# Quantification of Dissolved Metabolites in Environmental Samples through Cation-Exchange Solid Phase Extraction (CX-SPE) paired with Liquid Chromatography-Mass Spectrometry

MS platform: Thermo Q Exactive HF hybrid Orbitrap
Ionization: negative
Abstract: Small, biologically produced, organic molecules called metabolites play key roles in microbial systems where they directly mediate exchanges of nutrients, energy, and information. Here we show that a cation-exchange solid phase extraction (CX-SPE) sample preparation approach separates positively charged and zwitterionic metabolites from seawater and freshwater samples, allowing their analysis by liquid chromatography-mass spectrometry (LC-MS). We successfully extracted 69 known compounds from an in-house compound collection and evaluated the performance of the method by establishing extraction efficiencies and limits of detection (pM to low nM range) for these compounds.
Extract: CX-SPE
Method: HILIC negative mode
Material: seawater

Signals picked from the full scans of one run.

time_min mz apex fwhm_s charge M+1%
19.35 199.073 5.6e4 29 - -
19.35 170.047 5.5e4 7 - -
19.35 119.035 4.9e4 30 - -
19.35 180.041 4.5e4 39 - -
19.35 93.020 4.2e4 30 - -
19.35 102.019 3.9e4 8 - -
19.35 215.068 3.7e4 64 - -
19.35 112.014 3.6e4 38 - -
19.35 201.089 3.5e4 23 - -
19.37 227.088 4.7e4 10 - -
19.37 99.925 4.0e4 29 - -
19.37 377.983 3.8e4 46 - -
19.39 143.107 1.1e5 145 - -
19.39 100.998 4.1e4 19 - -
19.39 231.088 3.8e4 19 - -
19.40 139.014 4.3e4 21 - -
19.42 61.005 5.1e4 19 - -
19.44 89.013 1.8e5 15 - -
19.44 158.046 1.2e5 23 - -
19.44 147.030 1.0e5 11 - -
19.44 200.094 1.0e5 38 - -
19.44 196.063 9.9e4 22 - -
19.44 169.051 9.0e4 11 - -
19.44 159.031 8.4e4 17 - -
19.44 94.040 6.5e4 9 - -
19.44 164.057 5.0e4 61 - -
19.44 258.100 4.6e4 34 - -
19.44 190.081 4.6e4 20 - -
19.44 215.057 4.3e4 12 - -
19.44 224.094 4.2e4 53 - -
19.44 195.088 3.7e4 9 - -
19.44 257.116 3.7e4 64 - -
19.44 129.045 3.7e4 11 - -
19.44 149.082 3.7e4 17 - -
19.44 188.082 3.6e4 18 - -
19.44 145.040 3.5e4 34 - -
19.44 82.960 3.5e4 26 - -
19.45 244.084 5.0e4 20 - -
19.45 61.009 4.0e4 29 - -
19.47 129.091 8.0e4 29 - -
19.47 212.018 7.2e4 16 - -
19.47 312.012 5.7e4 126 - -
19.47 246.100 5.0e4 40 - -
19.47 225.004 3.8e4 14 - -
19.47 149.071 3.5e4 37 - -
19.50 244.976 4.5e4 11 - -
19.50 192.089 3.9e4 48 - -
19.50 181.052 3.6e4 7 - -
19.52 61.036 6.8e4 49 - -
19.52 239.105 6.4e4 6 - -
19.52 139.062 4.4e4 44 - -
19.52 506.833 4.4e4 28 - -
19.52 122.054 3.9e4 60 - -
19.58 197.083 3.8e4 6 - -
19.60 114.935 6.4e4 4 - -
19.62 124.001 3.6e4 43 - -
19.63 339.200 3.9e4 9 - -
19.65 227.089 4.5e4 11 - -
19.65 212.015 4.1e4 5 - -
19.66 204.989 8.1e4 9 - -
19.75 96.984 8.9e4 137 - -
19.75 158.055 4.6e4 27 - -
19.75 197.083 4.4e4 27 - -
19.75 190.081 3.7e4 15 - -
19.75 138.987 3.6e4 28 - -
19.76 118.008 3.5e4 16 - -
19.81 61.116 1.3e5 30 - -
19.81 61.027 7.4e4 10 - -
19.83 370.864 8.0e4 46 - -
19.83 92.013 3.9e4 61 - -
19.83 118.951 3.6e4 34 - -
19.88 164.082 1.2e5 9 - -
19.88 203.057 8.2e4 8 - -
19.88 131.043 4.9e4 39 - -
19.88 269.116 4.2e4 47 - -
19.88 108.032 3.9e4 19 - -
19.88 229.073 3.6e4 14 - -
19.89 138.030 1.5e5 16 - -
19.89 141.000 1.4e5 53 - -
19.89 199.062 7.2e4 39 - -
19.89 115.050 6.2e4 10 - -
19.89 158.016 4.6e4 23 - -
19.91 182.047 5.4e4 14 - -
19.91 78.958 4.5e4 38 - -
19.93 157.086 4.6e4 198 - -
19.93 347.887 4.3e4 26 - -
19.93 223.073 3.7e4 19 - -
19.94 204.913 8.2e4 205 - -
19.94 212.132 6.6e4 39 - -
19.96 377.983 4.0e4 19 - -
19.98 61.002 2.4e5 5 - -
19.98 416.843 5.3e4 41 - -
19.98 187.073 4.4e4 31 - -
20.04 93.019 3.8e4 34 - -
20.06 231.089 4.0e4 26 - -
20.07 187.081 3.6e4 7 - -
20.09 174.954 9.2e4 106 - -
20.09 108.044 5.6e4 61 - -
20.11 139.050 1.6e5 8 - -
20.11 218.105 5.9e4 5 - -
20.11 206.068 5.2e4 29 - -
20.11 181.052 4.6e4 35 - -
20.11 145.040 3.7e4 15 - -
20.11 267.100 3.6e4 18 - -
20.14 156.943 8.0e4 116 - -
20.14 61.998 6.8e4 11 - -
20.14 239.140 4.1e4 27 - -
20.14 258.100 3.7e4 19 - -
20.17 98.035 1.3e5 17 - -
20.17 123.030 6.7e4 14 - -
20.17 242.105 5.8e4 24 - -
20.17 194.057 4.0e4 37 - -
20.17 139.014 3.7e4 6 - -
20.19 61.996 2.6e5 17 - -
20.19 227.094 5.6e4 8 - -
20.19 215.010 4.7e4 118 - -
20.19 61.004 3.8e4 16 - -
20.21 188.094 6.1e4 6 - -
20.21 189.041 5.0e4 20 - -
20.21 158.055 4.8e4 31 - -
20.21 174.042 3.8e4 17 - -
20.21 207.052 3.6e4 26 - -
20.22 114.935 7.7e4 4 - -
20.22 243.100 7.3e4 65 - -
20.22 152.082 3.9e4 45 - -
20.22 103.029 3.7e4 5 - -
20.24 227.089 5.1e4 20 - -
20.24 206.163 4.7e4 24 - -
20.29 143.107 1.2e5 94 - -
20.30 85.003 4.0e4 27 - -
20.34 157.123 2.2e5 74 - -
20.34 61.116 1.3e5 5 - -
20.34 61.027 6.8e4 42 - -
20.34 88.003 6.6e4 18 - -
20.34 138.941 4.0e4 141 - -
20.34 215.068 4.0e4 111 - -
20.35 61.017 9.6e4 10 - -
20.35 220.936 4.2e4 14 - -
20.37 101.023 1.0e5 208 - -
20.37 212.018 7.1e4 31 - -
20.37 163.051 4.1e4 49 - -
20.39 92.049 2.0e5 478 - -
20.39 244.906 1.1e5 108 - -
20.39 253.085 4.3e4 12 - -
20.39 215.057 3.8e4 36 - -
20.39 109.003 3.5e4 69 - -
20.40 113.035 2.2e5 134 - -
20.40 94.040 6.9e4 17 - -
20.42 117.020 1.5e5 7 - -
20.42 101.035 9.8e4 134 - -
20.42 174.078 8.0e4 23 - -
20.42 95.060 7.5e4 86 - -
20.42 188.046 4.8e4 16 - -
20.42 211.063 4.7e4 8 - -
20.42 224.094 4.7e4 17 - -
20.42 267.100 4.5e4 31 - -
20.42 139.014 3.6e4 15 - -
20.42 108.027 3.5e4 6 - -
20.42 125.054 3.5e4 23 - -
20.43 61.116 1.5e5 6 - -
20.43 436.835 7.6e4 37 - -
20.43 365.870 3.5e4 7 - -
20.45 125.071 4.4e4 62 - -
20.45 61.009 4.0e4 21 - -
20.47 141.000 1.5e5 88 - -
20.47 112.039 1.2e5 89 - -
20.47 114.935 7.7e4 18 - -
20.47 123.067 4.5e4 29 - -
20.47 167.046 4.2e4 30 - -
20.47 158.016 4.1e4 81 - -
20.47 111.008 3.5e4 15 - -
20.53 61.116 1.7e5 7 - -
20.53 212.878 5.6e4 40 - -
20.53 117.091 4.5e4 62 - -
20.55 173.957 1.1e5 176 - -
20.57 127.050 1.7e5 114 - -
20.57 61.017 6.4e4 17 - -
20.57 298.914 4.0e4 16 - -
20.57 188.065 3.8e4 13 - -
20.58 172.070 5.3e4 41 - -
20.58 137.071 4.9e4 53 - -
20.58 83.032 4.6e4 9 - -
20.58 187.073 4.6e4 14 - -
20.58 251.106 4.2e4 15 - -
20.58 119.048 3.9e4 10 - -
20.58 93.020 3.7e4 37 - -
20.58 124.014 3.7e4 57 - -
20.58 222.078 3.7e4 9 - -
20.58 231.089 3.6e4 12 - -
20.60 190.081 3.9e4 57 - -
20.61 144.020 5.0e4 63 - -
20.61 174.042 4.0e4 57 - -
20.63 178.073 4.6e4 58 - -
20.66 82.960 3.9e4 58 - -
20.68 87.019 8.4e4 117 - -
20.68 206.163 3.9e4 8 - -
20.70 94.004 1.3e5 15 - -
20.70 133.059 1.0e5 91 - -
20.70 436.835 8.2e4 25 - -
20.70 241.085 7.5e4 6 - -
20.70 262.908 6.5e4 44 - -
20.70 206.068 5.9e4 39 - -
20.70 153.066 5.2e4 45 - -
20.70 234.100 5.2e4 75 - -
20.70 107.060 4.9e4 31 - -
20.70 146.046 4.6e4 21 - -
20.70 110.071 4.3e4 93 - -
20.70 215.057 3.9e4 13 - -
20.70 128.046 3.8e4 19 - -
20.71 100.039 1.7e5 247 - -
20.71 143.045 3.7e4 8 - -
20.71 96.032 3.5e4 24 - -
20.73 84.044 6.1e4 100 - -
20.75 61.003 1.1e5 8 - -
20.76 101.023 9.8e4 23 - -
20.76 112.985 8.6e4 194 - -
20.76 139.006 6.5e4 96 - -
20.76 84.990 4.8e4 117 - -
20.76 506.833 4.5e4 41 - -
20.76 394.852 3.7e4 36 - -
20.78 93.017 4.0e4 51 - -
20.81 61.027 5.6e4 12 - -
20.81 181.052 4.0e4 13 - -
20.83 99.008 3.6e4 20 - -
20.85 61.996 2.5e5 6 - -
20.86 113.023 4.5e4 112 - -
20.86 210.932 3.7e4 38 - -
20.88 227.092 7.3e4 41 - -
20.89 61.017 1.9e5 6 - -
20.89 67.029 1.9e5 114 - -
20.89 268.925 1.3e5 187 - -
20.89 141.030 7.8e4 55 - -
20.89 228.070 7.5e4 54 - -
20.89 121.003 4.9e4 11 - -
20.89 151.070 4.6e4 62 - -
20.89 119.048 3.7e4 8 - -
20.91 84.027 1.1e5 84 - -
20.91 147.019 9.5e4 77 - -
20.91 227.058 8.0e4 68 - -
20.91 139.062 4.9e4 34 - -
20.91 123.067 4.2e4 27 - -
20.93 61.116 1.5e5 27 - -
20.93 212.131 6.9e4 9 - -
20.93 88.039 5.0e4 17 - -
20.95 184.063 1.6e5 109 - -
20.95 101.023 1.2e5 40 - -
20.95 162.030 8.2e4 79 - -
20.95 227.105 5.7e4 37 - -
20.95 93.028 4.7e4 147 - -
20.95 206.163 4.7e4 44 - -
20.95 170.072 4.2e4 11 - -
21.00 61.017 1.3e5 9 - -
21.00 109.941 6.7e4 48 - -
21.00 227.090 4.9e4 4 - -
21.01 132.867 6.6e4 32 - -
21.01 96.987 4.7e4 62 - -
21.01 286.891 4.5e4 53 - -
21.01 139.937 4.1e4 19 - -
21.01 238.109 3.9e4 14 - -
21.01 69.016 3.6e4 33 - -
21.01 360.889 3.5e4 33 - -
21.01 135.035 3.5e4 8 - -
21.03 61.996 2.3e5 9 - -
21.03 137.940 2.0e5 60 - -
21.06 111.019 2.8e5 94 - -
21.06 160.062 1.3e5 43 - -
21.06 196.063 1.0e5 40 - -
21.06 158.072 8.6e4 20 - -
21.06 208.934 8.4e4 46 - -
21.06 255.100 7.6e4 19 - -
21.06 229.084 7.0e4 31 - -
21.06 227.094 6.3e4 8 - -
21.06 116.034 6.0e4 28 - -
21.06 221.068 4.8e4 45 - -
21.06 231.089 4.3e4 10 - -
21.06 187.074 4.0e4 22 - -
21.06 209.068 3.8e4 40 - -
21.06 64.006 3.6e4 14 - -
21.08 137.035 2.8e5 77 - -
21.08 138.066 2.8e5 161 - -
21.08 187.062 2.7e5 95 - -
21.08 119.024 2.7e5 94 - -
21.08 160.051 2.6e5 110 - -
21.08 133.040 2.3e5 90 - -
21.08 116.024 2.3e5 83 - -
21.08 144.056 2.3e5 111 - -
21.08 172.062 2.2e5 96 - -
21.08 164.046 2.2e5 76 - -
21.08 190.073 2.0e5 94 - -
21.08 198.078 2.0e5 32 - -
21.08 101.060 2.0e5 140 - -
21.08 146.072 1.9e5 110 - -
21.08 123.019 1.8e5 64 - -
21.08 135.056 1.7e5 95 - -
21.08 94.029 1.7e5 134 - -
21.08 120.019 1.6e5 48 - -
21.08 127.050 1.5e5 37 - -
21.08 108.056 1.5e5 117 - -
21.08 179.057 1.4e5 63 - -
21.08 151.051 1.3e5 62 - -
21.08 135.030 1.2e5 5 - -
21.08 191.094 1.2e5 28 - -
21.08 165.078 1.2e5 78 - -
21.08 117.020 1.2e5 23 - -
21.08 161.083 1.1e5 89 - -
21.08 137.046 1.1e5 47 - -
21.08 156.056 1.1e5 22 - -
21.08 135.019 1.0e5 26 - -
21.08 135.067 9.2e4 23 - -
21.08 94.040 9.1e4 20 - -
21.08 115.029 8.9e4 28 - -
21.08 187.098 4.8e4 22 - -
21.08 224.094 4.6e4 40 - -
21.08 126.066 4.5e4 31 - -
21.08 102.019 4.3e4 20 - -
21.08 257.116 4.0e4 25 - -
21.08 215.057 3.9e4 44 - -
21.08 259.096 3.6e4 16 - -
21.09 190.062 6.1e4 7 - -
21.09 180.041 5.7e4 33 - -
21.09 170.028 4.2e4 24 - -
21.09 154.025 4.2e4 72 - -
21.09 167.046 3.6e4 16 - -
21.11 210.079 1.1e5 58 - -
21.11 225.089 1.1e5 37 - -
21.11 159.031 8.9e4 34 - -
21.11 172.051 8.4e4 18 - -
21.11 211.074 6.7e4 41 - -
21.11 246.100 5.3e4 61 - -
21.11 124.039 4.6e4 12 - -
21.11 246.898 4.1e4 106 - -
21.11 269.116 4.0e4 15 - -
21.11 129.045 3.7e4 22 - -
21.13 173.046 2.4e5 91 - -
21.13 166.062 2.2e5 90 - -
21.13 146.055 1.1e5 30 - -
21.13 203.093 1.1e5 78 - -
21.13 200.057 1.0e5 21 - -
21.13 204.089 9.6e4 20 - -
21.13 114.935 7.6e4 24 - -
21.13 218.068 7.5e4 29 - -
21.13 226.073 6.3e4 37 - -
21.13 230.069 6.1e4 90 - -
21.13 186.067 5.3e4 37 - -
21.13 96.044 5.3e4 88 - -
21.13 170.996 4.3e4 32 - -
21.13 223.074 4.2e4 59 - -
21.13 107.060 4.1e4 17 - -
21.13 217.084 4.1e4 45 - -
21.13 195.088 4.0e4 27 - -
21.13 227.069 3.7e4 25 - -
21.14 157.011 6.2e4 84 - -
21.14 112.051 5.0e4 49 - -
21.14 149.083 3.7e4 18 - -
21.16 172.070 5.1e4 41 - -
21.16 112.014 4.3e4 54 - -
21.16 476.828 3.6e4 44 - -
21.17 350.870 6.9e4 55 - -
21.19 334.897 2.6e5 181 - -
21.19 119.035 7.3e4 24 - -
21.19 153.030 6.3e4 60 - -
21.19 220.084 6.2e4 109 - -
21.19 121.059 5.8e4 36 - -
21.19 146.046 4.4e4 23 - -
21.19 83.032 3.9e4 19 - -
21.21 61.996 2.6e5 12 - -
21.21 232.925 9.4e4 183 - -
21.21 168.041 7.1e4 17 - -
21.21 194.940 6.8e4 20 - -
21.21 125.071 4.9e4 28 - -
21.21 252.101 4.0e4 13 - -
21.21 280.873 4.0e4 13 - -
21.21 267.101 3.8e4 20 - -
21.21 99.008 3.7e4 19 - -
21.21 88.039 3.5e4 22 - -
21.22 96.056 2.0e5 134 - -
21.22 92.013 5.7e4 63 - -
21.22 192.089 4.3e4 34 - -
21.26 152.046 2.7e5 90 - -
21.26 216.089 2.0e5 62 - -
21.26 114.019 2.0e5 134 - -
21.26 123.019 1.9e5 7 - -
21.26 178.062 1.8e5 94 - -
21.26 188.057 1.3e5 31 - -
21.26 169.051 1.0e5 31 - -
21.26 149.035 9.7e4 59 - -
21.26 141.066 8.0e4 22 - -
21.26 164.065 7.3e4 29 - -
21.26 155.046 7.2e4 36 - -
21.26 155.036 7.0e4 18 - -
21.26 215.094 6.2e4 47 - -
21.26 164.057 6.1e4 29 - -
21.26 192.077 6.1e4 84 - -
21.26 194.057 6.1e4 18 - -
21.26 93.045 6.0e4 46 - -
21.26 123.038 5.5e4 20 - -
21.26 172.970 5.1e4 52 - -
21.26 119.043 4.5e4 119 - -
21.26 253.085 4.2e4 21 - -
21.26 258.100 4.0e4 47 - -
